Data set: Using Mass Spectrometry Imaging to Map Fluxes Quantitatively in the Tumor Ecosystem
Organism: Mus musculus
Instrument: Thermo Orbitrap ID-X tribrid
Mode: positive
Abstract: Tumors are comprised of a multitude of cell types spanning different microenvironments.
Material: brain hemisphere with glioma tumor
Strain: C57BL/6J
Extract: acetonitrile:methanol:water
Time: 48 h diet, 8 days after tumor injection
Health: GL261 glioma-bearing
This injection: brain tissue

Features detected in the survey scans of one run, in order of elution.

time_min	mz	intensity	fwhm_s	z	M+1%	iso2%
8.22	118.065	5.9e3	21	-	-	-
8.26	138.091	1.7e4	13	-	-	-
8.26	177.974	1.1e4	6	-	-	-
8.29	121.966	1.8e4	11	-	-	-
8.29	245.077	1.3e4	11	-	-	-
8.29	114.091	9.5e3	19	-	-	-
8.29	123.100	6.6e3	17	-	-	-
8.29	134.045	5.7e3	8	-	-	-
8.29	123.040	5.4e3	48	-	-	-
8.29	139.123	5.3e3	59	-	-	-
8.29	159.061	4.0e3	40	-	-	-
8.32	98.984	8.1e4	23	-	-	-
8.32	173.478	1.8e4	15	-	-	-
8.32	392.915	1.8e4	32	-	-	-
8.32	176.965	1.3e4	25	-	-	-
8.32	123.964	8.9e3	25	-	-	-
8.32	164.067	5.6e3	32	-	-	-
8.32	390.882	5.5e3	48	-	-	-
8.32	273.955	5.4e3	44	-	-	-
8.32	176.962	4.8e3	21	-	-	-
8.32	572.850	4.6e3	42	-	-	-
8.32	151.096	3.7e3	46	-	-	-
8.35	81.045	8.2e4	9	-	-	-
8.35	704.864	5.3e4	34	-	-	-
8.35	275.988	3.4e4	34	1	15	20
8.35	355.019	2.7e4	9	-	-	-
8.35	352.925	2.5e4	34	-	-	-
8.35	550.869	2.5e4	36	-	-	-
8.35	299.004	1.8e4	36	-	-	-
8.35	880.827	1.5e4	32	-	-	-
8.35	280.994	1.3e4	38	-	-	-
8.35	90.021	5.5e3	106	-	-	-
8.35	157.028	5.4e3	61	-	-	-
8.35	116.002	4.5e3	34	-	-	-
8.35	152.082	3.3e3	13	-	-	-
8.38	239.967	2.9e4	40	1	16	19
8.38	141.051	9.8e3	34	-	-	-
8.38	255.945	8.2e3	98	-	-	-
8.38	91.054	7.8e3	11	-	-	-
8.38	123.080	6.8e3	27	-	-	-
8.38	188.070	6.6e3	59	-	-	-
8.38	273.917	5.9e3	17	-	-	-
8.38	214.927	5.5e3	11	-	-	-
8.38	726.830	3.2e3	36	-	-	-
8.42	374.905	2.9e4	42	1	16	14
8.42	203.085	1.2e4	8	-	-	-
8.42	393.907	9.8e3	236	-	-	-
8.42	317.015	9.0e3	36	-	-	-
8.42	199.987	8.5e3	27	-	-	-
8.42	176.963	7.4e3	21	-	-	-
8.42	202.967	4.2e3	34	-	-	-
8.42	198.174	3.0e3	17	-	-	-
8.45	104.071	1.9e4	51	-	-	-
8.45	98.983	1.6e4	23	-	-	-
8.45	257.973	7.5e3	23	-	-	-
8.45	270.148	5.3e3	54	-	-	-
8.45	88.233	3.9e3	34	-	-	-
8.48	130.159	1.4e4	17	-	-	-
8.48	103.131	6.0e3	29	-	-	-
8.48	113.107	5.0e3	56	-	-	-
8.48	86.060	4.9e3	8	-	-	-
8.48	352.918	4.3e3	17	-	-	-
8.51	121.966	1.9e4	53	-	-	-
8.51	93.045	8.2e3	13	-	-	-
8.51	95.060	7.7e3	9	-	-	-
8.51	139.123	4.7e3	13	-	-	-
8.51	99.055	4.4e3	42	-	-	-
8.51	129.102	3.7e3	42	-	-	-
8.51	301.002	3.5e3	23	-	-	-
8.51	154.123	3.5e3	35	-	-	-
8.54	212.092	6.4e4	9	-	-	-
8.54	449.048	3.0e4	9	1	42	24
8.54	619.996	1.8e4	11	-	-	-
8.54	448.045	1.1e4	9	-	-	-
8.54	447.042	8.3e3	8	-	-	-
8.54	89.060	6.6e3	33	-	-	-
8.54	152.057	5.9e3	19	-	-	-
8.54	795.959	5.4e3	9	-	-	-
8.54	484.976	4.9e3	8	-	-	-
8.54	452.058	4.8e3	9	-	-	-
8.54	625.012	4.2e3	8	-	-	-
8.54	551.870	4.2e3	31	-	-	-
8.54	203.183	3.6e3	29	-	-	-
8.54	137.046	3.3e3	33	-	-	-
8.54	377.948	3.1e3	15	-	-	-
8.57	612.105	7.4e3	11	-	-	-
8.57	100.076	5.3e3	17	-	-	-
8.57	617.121	4.9e3	8	-	-	-
8.61	112.051	1.1e4	27	-	-	-
8.61	219.029	2.8e3	9	-	-	-
8.64	80.049	2.1e4	55	-	-	-
8.64	203.085	1.2e4	33	-	-	-
8.64	116.143	9.3e3	30	-	-	-
8.64	139.123	5.9e3	15	-	-	-
8.64	113.107	5.4e3	9	-	-	-
8.64	213.095	5.0e3	44	-	-	-
8.64	592.825	4.4e3	38	-	-	-
8.64	126.091	2.8e3	29	-	-	-
8.67	728.809	2.7e4	42	-	-	-
8.67	104.037	1.9e4	34	-	-	-
8.67	102.127	1.6e4	21	-	-	-
8.67	90.091	1.4e4	40	-	-	-
8.67	145.134	1.2e4	19	-	-	-
8.67	115.087	7.4e3	11	-	-	-
8.67	95.060	6.0e3	10	-	-	-
8.67	202.228	4.1e3	50	-	-	-
8.67	222.029	3.2e3	12	-	-	-
8.70	79.042	8.3e4	17	-	-	-
8.70	81.045	7.7e4	27	-	-	-
8.70	552.845	5.9e4	209	1	7	-
8.70	74.096	5.5e4	46	-	-	-
8.70	726.845	1.8e4	44	-	-	-
8.70	83.060	1.1e4	15	-	-	-
8.70	123.100	8.7e3	46	-	-	-
8.70	100.076	8.0e3	17	-	-	-
8.70	396.887	6.6e3	48	-	-	-
8.70	414.862	5.6e3	36	-	-	-
8.70	528.887	4.7e3	17	-	-	-
8.70	100.112	4.0e3	23	-	-	-
8.70	792.747	4.0e3	25	-	-	-
8.70	102.055	3.6e3	19	-	-	-
8.70	159.113	3.3e3	33	-	-	-
8.73	72.081	6.1e3	34	-	-	-
8.73	257.973	4.4e3	17	-	-	-
8.77	89.115	6.3e3	8	-	-	-
8.77	770.765	5.7e3	46	-	-	-
8.77	100.024	4.4e3	15	-	-	-
8.77	406.146	4.1e3	10	-	-	-
8.77	217.998	3.2e3	36	-	-	-
8.77	167.154	3.0e3	36	-	-	-
8.77	204.089	2.9e3	19	-	-	-
8.80	144.980	1.8e4	14	-	-	-
8.80	158.154	1.1e4	19	-	-	-
8.80	347.023	1.0e4	10	-	-	-
8.80	116.143	9.0e3	29	-	-	-
8.80	93.045	8.4e3	14	-	-	-
8.80	516.967	6.5e3	14	-	-	-
8.80	341.003	5.9e3	12	-	-	-
8.80	206.153	5.7e3	19	-	-	-
8.80	698.952	5.6e3	12	-	-	-
8.80	665.583	4.0e3	25	-	-	-
8.80	245.027	3.5e3	12	-	-	-
8.80	84.044	3.4e3	25	-	-	-
8.80	544.969	3.1e3	10	-	-	-
8.83	522.988	1.6e4	12	-	-	-
8.83	329.013	1.6e4	10	-	-	-
8.83	519.978	9.6e3	10	-	-	-
8.83	326.003	9.2e3	10	-	-	-
8.83	527.034	8.7e3	10	-	-	-
8.83	322.993	7.1e3	10	-	-	-
8.83	113.107	5.6e3	15	-	-	-
8.83	111.092	4.7e3	99	-	-	-
8.83	80.045	3.5e3	25	-	-	-
8.83	110.060	3.2e3	42	-	-	-
8.83	134.117	3.1e3	15	-	-	-
8.86	81.045	7.0e4	32	-	-	-
8.86	102.128	7.0e4	79	-	-	-
8.86	104.106	4.0e4	8	-	-	-
8.86	138.091	2.3e4	46	-	-	-
8.86	130.159	1.3e4	19	-	-	-
8.86	123.080	6.2e3	12	-	-	-
8.86	100.112	4.6e3	14	-	-	-
8.86	328.009	4.3e3	8	-	-	-
8.86	695.941	4.1e3	8	-	-	-
8.86	139.050	3.5e3	44	-	-	-
8.86	240.142	3.1e3	10	-	-	-
8.86	108.068	3.0e3	31	-	-	-
8.89	262.204	7.6e3	15	-	-	-
8.89	95.060	6.7e3	14	-	-	-
8.89	139.123	6.3e3	10	-	-	-
8.89	103.075	6.0e3	33	-	-	-
8.89	125.107	5.3e3	48	-	-	-
8.89	150.055	4.9e3	15	-	-	-
8.89	111.055	4.6e3	12	-	-	-
8.89	152.082	3.6e3	23	-	-	-
8.89	74.060	3.3e3	14	-	-	-
8.93	352.928	5.8e4	27	-	-	-
8.93	212.092	4.6e4	29	-	-	-
8.93	102.127	1.8e4	10	-	-	-
8.93	74.096	1.3e4	8	-	-	-
8.96	260.197	2.9e4	13	-	-	-
8.99	467.092	4.5e4	10	-	-	-
8.99	466.088	2.7e4	11	-	-	-
8.99	470.102	1.8e4	11	-	-	-
8.99	465.085	9.9e3	10	-	-	-
8.99	88.076	8.9e3	19	-	-	-
8.99	112.050	8.8e3	15	-	-	-
8.99	643.056	4.7e3	11	-	-	-
9.02	468.095	6.0e4	11	1	34	-
9.02	473.112	3.2e4	11	1	48	-
9.02	472.108	3.2e4	10	-	-	-
9.02	471.105	2.2e4	13	-	-	-
9.02	475.118	1.0e4	8	-	-	-
9.02	205.155	7.3e3	8	-	-	-
9.02	100.024	7.3e3	6	-	-	-
9.02	464.082	7.2e3	8	-	-	-
9.02	476.121	6.1e3	8	-	-	-
9.02	118.086	4.0e3	29	-	-	-
9.05	340.019	1.6e4	9	-	-	-
9.05	322.992	1.3e4	19	-	-	-
9.05	203.085	1.1e4	9	-	-	-
9.05	104.080	1.1e4	15	-	-	-
9.05	104.114	1.1e4	15	-	-	-
9.05	83.060	9.3e3	21	-	-	-
9.05	93.045	8.9e3	27	-	-	-
9.09	173.478	4.9e4	19	-	-	-
9.09	123.964	1.1e4	27	-	-	-
9.09	188.070	8.6e3	19	-	-	-
9.09	214.927	6.6e3	75	-	-	-
9.09	104.425	6.4e3	13	-	-	-
9.12	105.104	5.4e4	15	-	-	-
9.12	98.984	4.8e4	245	-	-	-
9.12	104.102	3.8e4	11	-	-	-
9.12	88.076	1.2e4	13	-	-	-
9.12	139.018	5.9e3	25	-	-	-
9.12	173.081	4.6e3	42	-	-	-
9.15	550.881	5.8e4	283	-	-	-
9.15	394.892	5.5e4	274	-	-	-
9.15	574.827	2.9e4	15	-	-	-
9.15	173.476	2.5e4	21	-	-	-
9.15	750.791	1.6e4	25	-	-	-
9.15	104.113	1.5e4	15	-	-	-
9.15	104.117	1.3e4	15	-	-	-
9.15	104.097	1.2e4	11	-	-	-
9.15	109.076	1.2e4	13	-	-	-
9.15	126.102	9.2e3	9	-	-	-
9.15	104.147	8.4e3	9	-	-	-
9.15	123.040	8.1e3	32	-	-	-
9.15	104.094	7.9e3	17	-	-	-
9.15	614.773	7.8e3	19	-	-	-
9.15	104.092	7.6e3	13	-	-	-
9.15	104.139	6.9e3	13	-	-	-
9.15	104.074	6.7e3	15	-	-	-
9.15	72.081	5.6e3	25	-	-	-
9.15	98.060	5.0e3	17	-	-	-
9.15	118.065	4.6e3	57	-	-	-
9.15	220.932	4.1e3	27	-	-	-
9.18	136.062	1.9e4	15	-	-	-
9.18	86.096	1.2e4	15	-	-	-
9.18	105.103	1.1e4	19	-	-	-
9.18	131.118	1.0e4	46	-	-	-
9.18	545.966	7.7e3	8	-	-	-
9.18	151.061	4.0e3	65	-	-	-
9.21	523.998	6.1e4	11	1	13	-
9.21	110.071	1.8e4	13	-	-	-
9.21	529.015	1.8e4	9	1	38	-
9.21	104.101	1.5e4	15	-	-	-
9.21	100.076	1.0e4	21	-	-	-
9.21	114.091	9.5e3	32	-	-	-
9.21	87.044	9.4e3	40	-	-	-
9.21	115.087	8.0e3	44	-	-	-
9.24	341.003	4.1e4	9	-	-	-
9.24	516.967	1.1e4	6	-	-	-
9.24	123.080	5.9e3	34	-	-	-
9.24	414.862	4.7e3	76	-	-	-
9.27	80.049	1.4e4	13	-	-	-
9.27	265.112	9.0e3	17	-	-	-
9.27	83.060	6.7e3	11	-	-	-
9.27	113.107	4.5e3	13	-	-	-
9.27	144.048	2.9e3	8	-	-	-
9.31	178.975	1.5e4	13	-	-	-
9.31	199.180	5.0e3	113	-	-	-
9.31	157.028	4.9e3	54	-	-	-
9.31	154.123	4.3e3	66	-	-	-
9.34	79.042	5.4e4	15	-	-	-
9.34	81.045	4.8e4	8	-	-	-
9.34	109.076	3.3e4	17	1	12	-
9.34	97.991	6.9e3	8	-	-	-
9.34	152.070	4.3e3	8	-	-	-
9.37	126.103	3.8e4	19	1	13	-
9.37	138.091	1.4e4	15	-	-	-
9.37	104.037	9.9e3	10	-	-	-
9.37	234.077	5.6e3	17	-	-	-
9.37	164.128	3.9e3	15	-	-	-
9.37	171.149	3.7e3	99	-	-	-
9.37	134.117	3.5e3	31	-	-	-
9.40	130.159	1.0e4	8	-	-	-
9.40	123.100	6.3e3	14	-	-	-
9.40	237.937	5.0e3	56	-	-	-
9.43	212.092	4.6e4	17	-	-	-
9.43	158.154	7.0e3	15	-	-	-
9.43	213.073	4.0e3	64	-	-	-
9.47	144.980	1.7e4	38	-	-	-
9.47	132.102	6.2e3	33	-	-	-
9.47	95.060	5.5e3	27	-	-	-
9.47	139.123	5.0e3	35	-	-	-
9.47	592.825	3.9e3	78	-	-	-
9.47	155.070	2.8e3	52	-	-	-
9.50	90.091	1.0e4	10	-	-	-
9.50	190.107	8.2e3	10	-	-	-
9.50	203.148	6.2e3	17	-	-	-
9.50	123.040	5.6e3	10	-	-	-
9.50	100.112	5.0e3	37	-	-	-
9.50	97.991	4.9e3	37	-	-	-
9.50	126.055	3.7e3	47	-	-	-
9.50	214.099	2.9e3	39	-	-	-
9.53	212.092	4.0e4	10	-	-	-
9.53	110.071	1.9e4	41	-	-	-
9.53	152.071	9.4e3	12	-	-	-
9.53	121.086	8.7e3	10	-	-	-
9.53	83.060	8.7e3	21	-	-	-
9.53	113.107	5.6e3	19	-	-	-
9.53	141.051	5.0e3	10	-	-	-
9.53	163.133	4.5e3	29	-	-	-
9.53	566.846	4.4e3	50	-	-	-
9.53	139.050	3.1e3	17	-	-	-
9.53	152.057	2.9e3	27	-	-	-
9.53	151.096	2.8e3	19	-	-	-
9.56	352.928	3.9e4	47	-	-	-
9.56	104.071	1.7e4	19	-	-	-
9.56	178.975	1.5e4	15	-	-	-
9.56	114.091	8.3e3	8	-	-	-
9.56	116.071	5.6e3	33	-	-	-
9.56	80.045	3.7e3	54	-	-	-
9.56	257.973	3.0e3	140	-	-	-
9.56	132.065	2.8e3	19	-	-	-
9.60	115.087	7.9e3	25	-	-	-
9.60	131.118	7.6e3	39	-	-	-
9.60	218.223	5.8e3	29	-	-	-
9.60	88.076	5.3e3	17	-	-	-
9.60	86.060	4.9e3	19	-	-	-
9.63	152.071	1.1e4	8	-	-	-
9.63	164.067	4.5e3	48	-	-	-
9.66	203.150	3.7e4	16	1	21	-
9.66	138.091	1.7e4	35	1	11	-
9.66	121.086	1.1e4	25	-	-	-
9.66	123.964	1.0e4	15	-	-	-
9.66	112.051	1.0e4	19	-	-	-
9.66	158.154	7.6e3	12	-	-	-
9.66	770.765	6.7e3	39	-	-	-
9.66	123.100	5.9e3	14	-	-	-
9.66	103.075	5.5e3	19	-	-	-
9.66	199.987	4.2e3	39	-	-	-
9.66	357.250	4.2e3	16	-	-	-
9.66	369.250	4.0e3	10	-	-	-
9.66	125.107	3.6e3	88	-	-	-
9.66	148.060	3.6e3	50	-	-	-
9.69	79.042	6.9e4	27	-	-	-
9.69	81.045	6.1e4	23	-	-	-
9.69	105.045	1.6e4	74	-	-	-
9.69	93.040	1.1e4	27	-	-	-
9.69	145.134	1.1e4	23	-	-	-
9.69	89.060	7.3e3	50	-	-	-
9.69	164.128	5.9e3	19	-	-	-
9.69	95.060	5.2e3	12	-	-	-
9.69	100.024	3.9e3	68	-	-	-
9.69	204.089	3.2e3	101	-	-	-
9.69	144.065	2.8e3	25	-	-	-
9.72	123.080	5.9e3	19	-	-	-
9.72	103.956	5.1e3	31	-	-	-
9.76	306.082	1.4e4	12	-	-	-
9.76	273.917	2.9e3	17	-	-	-
9.79	123.964	1.0e4	8	-	-	-
9.79	130.086	6.1e3	8	-	-	-
9.79	206.154	5.8e3	35	-	-	-
9.79	222.149	4.1e3	68	-	-	-
9.82	190.163	1.8e4	8	-	-	-
9.85	322.077	2.7e4	12	1	17	-
9.85	330.104	1.7e4	12	-	-	-
9.85	329.100	1.5e4	12	-	-	-
9.85	331.107	1.4e4	12	-	-	-
9.85	328.097	1.0e4	12	-	-	-
9.85	332.110	8.7e3	14	-	-	-
9.85	327.094	7.7e3	10	-	-	-
9.85	141.051	6.9e3	23	-	-	-
9.85	84.081	6.6e3	14	-	-	-
9.85	344.059	6.5e3	8	-	-	-
9.85	214.927	5.9e3	41	-	-	-
9.85	333.114	5.4e3	8	-	-	-
9.85	326.090	4.9e3	10	-	-	-
9.85	191.091	4.6e3	62	-	-	-
9.85	304.066	4.3e3	10	-	-	-
9.85	367.135	3.6e3	8	-	-	-
9.85	110.060	3.1e3	170	-	-	-
9.89	146.980	5.3e4	46	-	-	-
9.89	116.143	7.0e3	45	-	-	-
9.89	86.060	5.1e3	27	-	-	-
9.89	176.963	4.5e3	39	-	-	-
9.89	103.131	3.2e3	52	-	-	-
9.89	92.032	3.2e3	88	-	-	-
9.92	132.077	6.9e3	12	-	-	-
9.92	88.076	6.1e3	31	-	-	-
9.92	93.045	5.9e3	31	-	-	-
9.95	79.042	6.4e4	19	-	-	-
9.95	189.157	3.7e4	10	-	-	-
9.95	80.049	1.7e4	49	-	-	-
9.95	158.154	7.6e3	19	-	-	-
9.95	72.081	6.2e3	19	-	-	-
9.95	189.156	6.2e3	10	-	-	-
9.95	103.075	5.8e3	21	-	-	-
9.95	390.882	5.6e3	222	-	-	-
9.95	123.080	5.0e3	8	-	-	-
9.95	170.118	4.8e3	66	-	-	-
9.95	100.112	4.7e3	27	-	-	-
9.95	106.053	4.3e3	23	-	-	-
9.95	97.076	3.5e3	121	-	-	-
9.95	529.903	3.1e3	150	-	-	-
9.98	254.949	1.8e4	283	-	-	-
9.98	145.134	1.3e4	17	-	-	-
9.98	123.964	1.2e4	17	-	-	-
